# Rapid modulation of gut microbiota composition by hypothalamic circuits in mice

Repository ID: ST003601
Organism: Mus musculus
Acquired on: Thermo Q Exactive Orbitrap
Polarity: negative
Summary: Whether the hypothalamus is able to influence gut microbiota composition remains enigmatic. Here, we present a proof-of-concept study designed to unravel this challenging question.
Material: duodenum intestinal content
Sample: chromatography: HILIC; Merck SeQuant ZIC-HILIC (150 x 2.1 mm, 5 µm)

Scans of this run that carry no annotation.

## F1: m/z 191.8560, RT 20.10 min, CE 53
strong (25-100%) at m/z 61.9884 145.8633 163.8741.
weak (0-25%) at m/z 52.0317 56.9990 59.0807 191.8558.

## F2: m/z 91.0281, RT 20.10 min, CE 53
strong (25-100%) at m/z 66.1675 72.6468 75.3886 85.8082.

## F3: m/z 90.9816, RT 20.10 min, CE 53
strong (25-100%) at m/z 50.1035 86.0125.

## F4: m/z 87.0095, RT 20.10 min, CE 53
strong (25-100%) at m/z 53.8885 57.3652 61.2882 77.5789.

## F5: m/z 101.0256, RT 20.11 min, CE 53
strong (25-100%) at m/z 60.6160 62.2433 75.7621 79.5824 91.9903 98.0633.

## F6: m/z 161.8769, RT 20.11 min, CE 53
strong (25-100%) at m/z 91.9916 143.8668 158.0669 161.8764.
weak (0-25%) at m/z 50.9208 52.9940.

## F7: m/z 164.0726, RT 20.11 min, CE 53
strong (25-100%) at m/z 50.8365 55.8433 69.1253 91.9918 101.8051 102.5495 119.5907 144.6112.

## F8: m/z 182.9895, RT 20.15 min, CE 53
strong (25-100%) at m/z 68.9958.
weak (0-25%) at m/z 112.9872.

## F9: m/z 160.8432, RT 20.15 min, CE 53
strong (25-100%) at m/z 160.8435.
weak (0-25%) at m/z 59.0137 60.0613 61.9199 73.0297 91.9894.

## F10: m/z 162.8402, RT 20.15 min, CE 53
strong (25-100%) at m/z 162.8405.
weak (0-25%) at m/z 50.2728 61.9885 71.6328 95.6733 101.8670 111.3767.

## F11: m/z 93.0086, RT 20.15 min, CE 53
strong (25-100%) at m/z 91.9914.

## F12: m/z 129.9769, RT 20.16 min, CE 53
strong (25-100%) at m/z 61.9884.
weak (0-25%) at m/z 70.9121 77.0859 124.0231.

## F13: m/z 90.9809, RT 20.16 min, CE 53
strong (25-100%) at m/z 50.0628 54.5442 75.8565 79.1665 86.1744.

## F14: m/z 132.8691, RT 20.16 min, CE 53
strong (25-100%) at m/z 68.9958 132.8692.
weak (0-25%) at m/z 71.0141 91.9933 115.0048 122.0425.

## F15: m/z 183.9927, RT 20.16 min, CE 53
strong (25-100%) at m/z 68.9959 69.9992.
weak (0-25%) at m/z 57.9757 112.9869 113.9905.

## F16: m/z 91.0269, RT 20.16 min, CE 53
strong (25-100%) at m/z 51.5458 69.1525.

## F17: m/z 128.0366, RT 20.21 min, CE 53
strong (25-100%) at m/z 128.0367.
weak (0-25%) at m/z 50.8319 56.6515 90.5646 91.9897 95.1945.

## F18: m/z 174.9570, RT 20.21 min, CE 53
strong (25-100%) at m/z 90.9721 91.9888 118.9676 146.9629.
weak (0-25%) at m/z 53.9705 62.0590.

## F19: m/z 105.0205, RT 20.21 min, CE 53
strong (25-100%) at m/z 59.0138.
weak (0-25%) at m/z 54.3082 78.1059 91.9912.

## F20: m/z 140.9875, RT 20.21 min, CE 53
strong (25-100%) at m/z 61.1338 74.3318 78.5117 87.0542 91.9916 113.4662.

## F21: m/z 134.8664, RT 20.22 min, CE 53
strong (25-100%) at m/z 65.0148 89.0254 92.0264 134.8665.
weak (0-25%) at m/z 51.9659 60.9928 64.9221 66.0099 91.9911 127.9196.

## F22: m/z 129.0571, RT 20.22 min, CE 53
strong (25-100%) at m/z 84.9438.
weak (0-25%) at m/z 56.9053 91.9897 93.0254.

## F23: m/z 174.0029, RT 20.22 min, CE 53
strong (25-100%) at m/z 61.9883.
weak (0-25%) at m/z 57.0149 91.9889 115.9544.

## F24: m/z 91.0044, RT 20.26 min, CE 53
strong (25-100%) at m/z 62.6048 71.7984 85.5336.

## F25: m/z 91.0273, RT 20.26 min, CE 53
strong (25-100%) at m/z 74.2617 82.8139.

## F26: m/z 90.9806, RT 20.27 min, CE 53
strong (25-100%) at m/z 59.1855 65.0751 72.3662 80.5933.

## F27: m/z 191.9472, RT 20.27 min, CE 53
strong (25-100%) at m/z 61.9883.
weak (0-25%) at m/z 70.0005 91.9920 104.0664 145.8635 163.8738.

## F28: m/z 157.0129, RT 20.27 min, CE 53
strong (25-100%) at m/z 62.9841 89.0247 91.9921 149.9671.

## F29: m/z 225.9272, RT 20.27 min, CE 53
strong (25-100%) at m/z 61.9884.
weak (0-25%) at m/z 58.9785 91.9919 225.9268.

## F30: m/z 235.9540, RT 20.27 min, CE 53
strong (25-100%) at m/z 61.9883.
weak (0-25%) at m/z 91.9918 147.1518 168.0045.
